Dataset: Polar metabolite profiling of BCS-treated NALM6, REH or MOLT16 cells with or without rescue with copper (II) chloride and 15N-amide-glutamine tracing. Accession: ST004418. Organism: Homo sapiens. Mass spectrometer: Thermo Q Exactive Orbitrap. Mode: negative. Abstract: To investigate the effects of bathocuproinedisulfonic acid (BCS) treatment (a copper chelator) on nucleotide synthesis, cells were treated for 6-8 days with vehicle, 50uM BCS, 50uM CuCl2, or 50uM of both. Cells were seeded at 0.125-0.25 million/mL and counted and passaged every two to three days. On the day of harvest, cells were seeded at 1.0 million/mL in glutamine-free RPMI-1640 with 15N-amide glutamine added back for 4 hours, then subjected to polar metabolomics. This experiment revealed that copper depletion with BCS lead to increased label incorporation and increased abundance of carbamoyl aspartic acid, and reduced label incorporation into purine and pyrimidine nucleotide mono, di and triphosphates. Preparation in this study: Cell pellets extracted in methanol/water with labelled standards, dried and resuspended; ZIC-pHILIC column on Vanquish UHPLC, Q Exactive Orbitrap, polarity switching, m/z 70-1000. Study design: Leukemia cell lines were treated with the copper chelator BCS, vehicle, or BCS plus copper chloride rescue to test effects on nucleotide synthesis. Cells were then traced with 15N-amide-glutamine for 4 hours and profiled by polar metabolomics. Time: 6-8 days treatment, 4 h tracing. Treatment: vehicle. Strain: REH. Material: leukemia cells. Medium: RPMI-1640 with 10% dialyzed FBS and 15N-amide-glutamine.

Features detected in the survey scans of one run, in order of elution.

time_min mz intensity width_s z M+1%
8.93 376.058 2.1e5 3 - -
8.93 398.957 1.9e5 4 - -
8.93 375.999 1.9e5 3 - -
8.93 392.065 1.9e5 3 - -
8.93 303.036 1.9e5 4 - -
8.93 259.046 1.8e5 3 - -
8.93 355.035 1.7e5 8 - -
8.93 495.082 1.7e5 4 - -
8.95 291.036 2.2e6 6 - -
8.95 355.052 7.1e5 10 - -
8.95 105.020 1.6e6 25 - -
8.95 218.031 7.9e5 15 - -
8.95 112.990 7.5e5 13 - -
8.95 255.993 6.8e5 10 - -
8.95 76.970 6.1e5 24 - -
8.95 307.031 5.3e5 6 - -
8.95 128.001 4.6e5 18 - -
8.95 95.980 4.2e5 21 - -
8.95 72.993 4.0e5 22 - -
8.95 106.997 3.9e5 15 - -
8.95 96.978 3.2e5 18 - -
8.95 116.985 2.5e5 13 - -
8.95 212.003 2.5e5 12 - -
8.95 158.995 2.3e5 10 - -
8.98 308.982 5.5e5 6 - -
8.98 170.019 4.3e5 12 - -
8.98 141.021 3.6e5 13 - -
8.98 136.042 2.6e5 28 - -
8.98 294.084 2.5e5 4 - -
8.98 252.034 2.3e5 16 - -
8.98 210.035 2.0e5 12 - -
8.99 334.078 2.4e6 6 1 14
8.99 377.085 2.8e5 6 - -
8.99 381.085 2.5e5 5 - -
8.99 377.073 2.2e5 5 - -
8.99 366.971 1.8e5 6 - -
9.00 320.063 1.1e6 6 - -
9.00 335.063 7.5e5 9 - -
9.00 212.076 6.1e5 18 - -
9.00 382.081 5.8e5 5 - -
9.00 419.065 4.7e5 5 - -
9.00 74.025 4.6e5 24 - -
9.00 154.064 4.2e5 15 - -
9.00 123.011 4.0e5 15 - -
9.00 378.068 3.7e5 5 - -
9.00 436.082 3.7e5 6 - -
9.00 133.042 3.6e5 12 - -
9.00 465.070 3.5e5 9 - -
9.00 281.471 3.4e5 4 - -
9.00 344.046 3.1e5 16 - -
9.00 157.125 3.1e5 10 - -
9.00 165.021 2.9e5 16 - -
9.00 276.073 2.7e5 6 - -
9.00 166.056 2.3e5 13 - -
9.00 139.053 2.3e5 13 - -
9.00 198.005 2.2e5 10 - -
9.00 325.059 2.0e5 3 - -
9.00 156.014 1.9e5 7 - -
9.00 167.006 1.8e5 12 - -
9.00 407.084 1.7e5 6 - -
9.02 383.048 1.1e6 9 1 16
9.02 334.047 6.8e5 4 - -
9.02 381.049 5.5e5 8 - -
9.02 255.234 5.4e5 5 1 24
9.02 346.057 4.6e5 6 - -
9.02 401.057 4.3e5 5 - -
9.02 348.050 3.0e5 6 - -
9.02 321.081 2.9e5 7 - -
9.02 283.265 2.1e5 4 - -
9.02 320.965 2.0e5 7 - -
9.02 319.079 2.0e5 7 - -
9.02 168.045 9.7e5 10 - -
9.02 226.013 3.3e5 10 - -
9.02 242.177 2.5e5 10 - -
9.02 168.055 2.2e5 13 - -
9.02 437.075 1.8e5 8 - -
9.02 266.089 1.7e5 7 - -
9.05 109.042 2.6e5 22 - -
9.05 144.970 1.9e5 7 - -
9.07 363.038 1.5e6 9 1 9
9.07 130.016 1.3e6 24 - -
9.07 229.987 5.8e5 5 - -
9.07 163.075 5.7e5 13 - -
9.07 276.987 5.1e5 4 - -
9.07 169.063 4.9e5 13 - -
9.07 102.020 4.5e5 24 - -
9.07 155.001 4.3e5 7 - -
9.07 362.042 4.1e5 9 - -
9.07 137.037 3.9e5 16 - -
9.07 408.060 3.9e5 12 - -
9.07 698.080 2.8e5 4 - -
9.07 394.944 2.8e5 9 - -
9.07 854.129 2.1e5 7 - -
9.09 333.028 2.0e5 9 - -
9.10 435.079 1.6e6 3 - -
9.10 391.033 1.2e6 9 1 14
9.10 347.043 9.4e5 4 - -
9.10 348.063 8.3e5 4 - -
9.10 409.044 6.2e5 8 - -
9.10 341.073 6.1e5 3 - -
9.10 383.986 5.2e5 9 - -
9.10 389.034 4.2e5 4 - -
9.10 278.999 3.9e5 4 - -
9.10 217.036 3.8e5 6 - -
9.10 392.053 3.7e5 10 - -
9.10 126.021 3.6e5 12 - -
9.10 303.466 3.6e5 3 2 34
9.10 144.032 3.5e5 10 - -
9.10 185.988 3.4e5 15 - -
9.10 292.068 3.3e5 10 - -
9.10 390.037 3.2e5 6 - -
9.10 91.022 2.7e5 6 - -
9.10 121.042 2.6e5 12 - -
9.10 426.955 2.5e5 4 - -
9.10 421.063 2.5e5 6 - -
9.10 233.031 2.2e5 12 - -
9.10 441.089 2.2e5 3 - -
9.10 118.016 2.2e5 24 - -
9.10 316.036 2.1e5 6 - -
9.10 346.047 2.1e5 6 - -
9.10 113.001 2.0e5 16 - -
9.10 363.057 1.9e5 9 - -
9.10 188.021 1.8e5 7 - -
9.10 99.020 1.7e5 10 - -
9.10 148.995 1.7e5 10 - -
9.10 143.109 1.6e5 10 - -
9.12 245.031 2.2e6 9 1 11
9.12 540.054 1.8e6 6 1 24
9.12 449.075 9.2e5 6 1 14
9.12 317.033 6.0e5 4 - -
9.12 390.049 3.6e5 6 - -
9.12 448.078 2.2e5 6 - -
9.12 89.025 1.7e6 24 - -
9.12 128.050 1.2e6 15 - -
9.12 117.021 1.1e6 27 - -
9.12 88.988 1.0e6 22 - -
9.12 151.053 6.7e5 10 - -
9.12 131.000 6.2e5 7 - -
9.12 201.041 4.8e5 15 - -
9.12 429.048 4.2e5 6 - -
9.12 121.031 3.4e5 25 - -
9.12 145.063 3.3e5 7 - -
9.12 123.058 2.7e5 12 - -
9.12 73.030 2.5e5 16 - -
9.15 376.041 2.1e6 6 1 21
9.15 393.049 1.7e6 6 - -
9.15 261.062 1.1e6 13 1 6
9.15 387.038 8.1e5 5 - -
9.15 197.008 7.9e5 6 - -
9.15 175.053 7.8e5 6 - -
9.15 271.004 5.3e5 5 - -
9.15 361.023 4.9e5 7 - -
9.15 431.078 3.4e5 7 - -
9.15 333.047 3.0e5 4 - -
9.15 461.075 2.9e5 10 - -
9.15 479.086 2.8e5 7 - -
9.15 366.971 2.6e5 6 - -
9.15 507.081 2.5e5 6 - -
9.15 447.060 2.4e5 9 - -
9.15 280.068 2.4e5 7 - -
9.15 153.021 2.4e5 12 - -
9.15 608.161 2.4e5 7 - -
9.15 264.073 2.3e5 10 - -
9.15 394.064 2.2e5 7 - -
9.15 261.073 2.2e5 4 - -
9.15 445.078 2.1e5 3 - -
9.15 410.960 2.1e5 7 - -
9.15 360.027 2.1e5 7 - -
9.15 302.044 2.0e5 4 - -
9.15 389.084 2.0e5 4 - -
9.15 467.117 1.8e5 7 - -
9.15 290.052 1.8e5 6 - -
9.17 260.992 1.6e6 4 - -
9.20 364.992 4.5e5 4 - -
9.20 275.014 2.5e5 4 - -
9.20 304.061 2.2e5 7 - -
9.20 242.177 2.1e5 4 - -
9.20 456.025 1.9e5 4 - -
9.22 126.005 1.3e6 13 - -
9.22 393.080 7.1e5 3 - -
9.22 321.047 6.9e5 3 - -
9.22 347.043 6.5e5 3 - -
9.22 333.068 6.5e5 3 - -
9.22 387.039 5.9e5 8 - -
9.22 535.076 5.6e5 3 - -
9.22 230.068 5.0e5 3 - -
9.22 397.964 5.0e5 4 - -
9.22 348.063 4.3e5 3 - -
9.22 390.037 3.6e5 3 - -
9.22 317.052 3.5e5 3 - -
9.22 386.042 3.4e5 3 - -
9.22 370.059 3.4e5 8 - -
9.22 496.096 3.2e5 3 - -
9.27 229.977 1.2e6 6 - -
9.27 234.993 8.4e5 16 - -
9.27 456.088 7.4e5 15 - -
9.27 273.093 5.9e5 7 - -
9.27 303.967 4.6e5 7 - -
9.29 86.001 2.6e6 9 - -
9.29 406.009 2.5e6 13 - -
9.29 253.003 1.7e6 20 - -
9.29 272.090 1.6e6 34 - -
9.29 322.022 1.2e6 9 - -
9.29 161.010 1.1e6 18 - -
9.29 339.057 9.8e5 45 - -
9.29 72.993 8.3e5 7 - -
9.29 437.021 8.2e5 16 - -
9.29 374.054 5.7e5 29 - -
9.31 607.940 1.6e6 17 - -
9.31 393.014 1.3e6 10 - -
9.31 365.037 8.6e5 17 - -
9.32 375.003 2.4e6 9 - -
9.32 231.063 1.1e6 13 - -
9.34 176.021 2.7e6 16 - -
9.34 549.060 7.9e5 10 1 38
9.34 353.993 7.6e5 13 - -
9.34 608.943 4.9e5 9 - -
9.34 496.095 4.2e5 9 - -
9.34 363.039 3.6e5 4 - -
9.34 360.094 3.0e5 4 - -
9.34 507.083 2.8e5 3 - -
9.36 351.087 1.7e5 13 - -
9.37 351.035 9.1e5 6 - -
9.37 128.009 7.8e5 7 - -
9.37 308.982 7.3e5 6 - -
9.37 126.021 6.2e5 9 - -
9.37 386.088 3.8e5 4 - -
9.37 301.043 3.3e5 6 - -
9.39 394.993 1.9e5 18 - -
9.39 86.001 2.6e6 7 - -
9.39 213.983 2.0e6 26 - -
9.39 332.076 1.8e6 27 - -
9.39 157.016 1.2e6 20 - -
9.39 259.985 1.1e6 4 - -
9.39 131.036 1.0e6 25 - -
9.39 535.076 6.8e5 15 - -
9.39 73.029 6.5e5 7 - -
9.39 335.043 5.6e5 6 - -
9.39 381.049 4.9e5 6 - -
9.39 459.089 4.5e5 4 - -
9.39 467.117 4.5e5 4 1 7
9.41 389.014 1.6e6 19 1 9
9.41 131.048 1.4e6 15 - -
9.41 364.991 1.4e6 17 - -
9.41 170.011 1.4e6 13 - -
9.41 117.010 1.1e6 9 - -
9.41 303.466 9.0e5 4 - -
9.41 263.042 4.8e5 4 - -
9.41 391.089 4.8e5 18 - -
9.41 82.006 4.7e5 9 - -
9.41 233.031 4.6e5 4 - -
9.41 371.019 4.5e5 4 - -
9.41 565.038 3.8e5 6 - -
9.44 337.090 7.7e5 16 - -
9.44 503.081 6.2e5 3 - -
9.44 397.110 5.7e5 3 - -
9.44 350.051 5.6e5 3 - -
9.44 375.015 5.6e5 4 - -
9.44 423.079 4.0e5 7 - -
9.44 361.023 4.0e5 12 - -
9.44 376.006 3.9e5 4 - -
9.46 351.041 1.1e6 3 - -
9.46 359.026 6.5e5 6 - -
9.46 359.021 3.9e5 4 - -
9.46 346.062 2.6e5 15 - -
9.46 333.077 2.4e5 22 - -
9.46 536.079 2.0e5 12 - -
9.46 450.091 1.8e5 13 - -
9.49 83.014 1.3e6 6 - -
9.49 75.009 1.1e6 17 - -
9.49 333.068 5.1e5 36 - -
9.49 290.991 4.5e5 4 - -
9.49 513.122 3.8e5 4 - -
9.49 449.076 3.7e5 6 - -
9.49 278.999 3.5e5 4 - -
9.49 322.050 3.3e5 15 - -
9.49 357.027 3.3e5 6 - -
9.51 327.048 2.4e6 12 1 19
9.51 254.992 1.1e6 9 1 4
9.51 255.063 8.7e5 9 - -
9.51 571.054 5.4e5 6 1 10
9.51 570.998 2.7e6 3 1 24
9.51 175.052 1.6e6 9 - -
9.51 335.043 1.4e6 3 - -
9.51 347.044 1.1e6 3 - -
9.51 381.049 1.1e6 4 - -
9.51 392.053 1.0e6 24 - -
9.51 259.985 1.0e6 4 - -
9.51 197.008 9.9e5 6 - -
9.51 363.038 9.2e5 4 - -
9.51 349.042 9.0e5 35 - -
9.51 426.938 7.7e5 6 1 8
9.51 103.004 6.4e5 6 - -
9.51 229.987 6.3e5 4 - -
9.51 489.070 5.9e5 9 - -
9.51 349.059 5.6e5 13 - -
9.51 291.073 4.8e5 12 - -
9.51 382.064 4.7e5 11 - -
9.51 319.049 4.5e5 4 - -
9.51 551.072 4.5e5 4 - -
9.51 259.978 4.5e5 3 - -
9.51 265.021 4.4e5 4 - -
9.51 505.066 4.1e5 13 - -
9.51 539.026 4.0e5 4 - -
9.51 390.050 3.9e5 32 - -
9.51 431.095 3.9e5 15 1 12
9.51 432.062 3.7e5 12 - -
9.51 260.993 3.5e5 9 - -
9.51 350.977 3.3e5 6 - -
9.51 341.073 3.3e5 4 - -
9.51 277.944 3.3e5 4 - -
9.51 373.058 3.1e5 4 - -
9.51 275.014 3.1e5 4 - -
9.51 340.061 3.1e5 4 - -
9.51 373.029 3.0e5 6 - -
9.51 346.047 2.9e5 6 - -
9.51 472.056 2.8e5 22 - -
9.51 338.093 2.5e5 4 - -
9.51 363.093 2.3e5 6 - -
9.54 468.101 5.0e5 11 1 24
9.54 273.073 3.1e5 6 - -
9.54 460.079 2.7e5 7 - -
9.54 281.053 2.5e5 4 - -
9.54 504.083 2.3e5 4 - -
9.54 391.069 2.2e5 10 - -
9.54 390.998 2.2e5 10 - -
9.54 435.061 2.1e5 4 - -
9.54 529.088 2.0e5 18 - -
9.56 348.059 1.7e5 22 - -
9.56 345.058 1.8e6 12 - -
9.56 321.047 1.6e6 11 - -
9.56 292.068 1.2e6 11 - -
9.56 381.982 8.9e5 20 - -
9.56 461.075 6.1e5 13 - -
9.56 389.034 5.7e5 13 - -
9.56 392.065 5.5e5 29 - -
9.56 293.052 4.6e5 5 - -
9.56 377.043 3.5e5 12 - -
9.56 295.068 3.3e5 13 - -
9.56 231.052 3.3e5 4 - -
9.56 384.079 2.5e5 10 - -
9.56 488.074 2.4e5 6 - -
9.56 389.084 2.4e5 6 - -
9.56 316.037 2.3e5 4 - -
9.56 407.045 2.0e5 12 - -
9.56 229.047 2.0e5 7 - -
9.56 315.013 1.9e5 9 - -
9.56 259.058 1.8e5 4 - -
9.56 372.040 1.7e5 4 - -
9.56 370.060 1.6e5 7 - -
9.56 395.053 1.6e5 10 - -
9.59 154.016 1.4e6 20 - -
9.59 189.005 3.0e5 6 - -
9.61 386.066 1.9e6 7 1 30
9.61 344.061 1.2e6 7 - -
9.61 247.047 1.1e6 18 - -
9.61 390.081 5.4e5 8 - -
9.61 394.052 4.6e5 22 - -
9.61 169.016 4.5e5 20 - -
9.61 265.020 4.2e5 12 - -
9.61 258.985 3.8e5 4 - -
9.61 327.034 3.8e5 9 - -
9.61 249.062 3.7e5 15 - -
9.61 322.079 3.4e5 8 - -
9.61 690.171 2.0e5 16 1 55
9.61 393.069 1.9e5 10 - -
9.61 245.972 1.7e5 4 - -
9.63 112.990 2.0e6 13 - -
9.63 102.057 1.8e6 10 - -
9.63 128.001 3.9e5 7 - -
9.63 112.014 1.9e5 10 - -
9.65 409.100 8.7e5 34 1 19
9.65 358.091 6.8e5 13 1 13
9.65 505.145 6.4e5 7 1 20
9.65 574.035 2.6e5 10 - -
9.66 152.061 1.6e6 12 - -
9.66 376.042 1.6e6 13 - -
9.66 147.045 1.3e6 10 - -
9.66 329.113 1.0e6 9 - -
9.66 550.119 9.9e5 12 1 17
9.66 104.036 9.0e5 10 - -
9.66 317.033 7.8e5 16 1 11
9.66 208.047 4.8e5 12 - -
9.66 315.082 4.2e5 7 - -
9.66 568.130 4.0e5 7 - -
9.66 262.057 3.0e5 12 - -
9.66 73.030 2.7e5 15 - -
9.66 287.042 2.6e5 13 - -
9.66 235.047 2.4e5 7 - -
9.66 259.046 2.3e5 13 - -
9.66 580.066 2.2e5 9 - -
9.66 331.050 2.1e5 3 - -
9.66 123.011 2.0e5 17 - -
9.66 344.048 1.8e5 10 - -
9.68 214.050 2.6e6 12 - -
9.68 168.029 1.3e6 12 - -
9.68 174.963 1.1e6 6 - -
9.68 80.965 8.1e5 35 - -
9.68 88.004 5.3e5 38 - -
9.68 152.013 4.7e5 15 - -
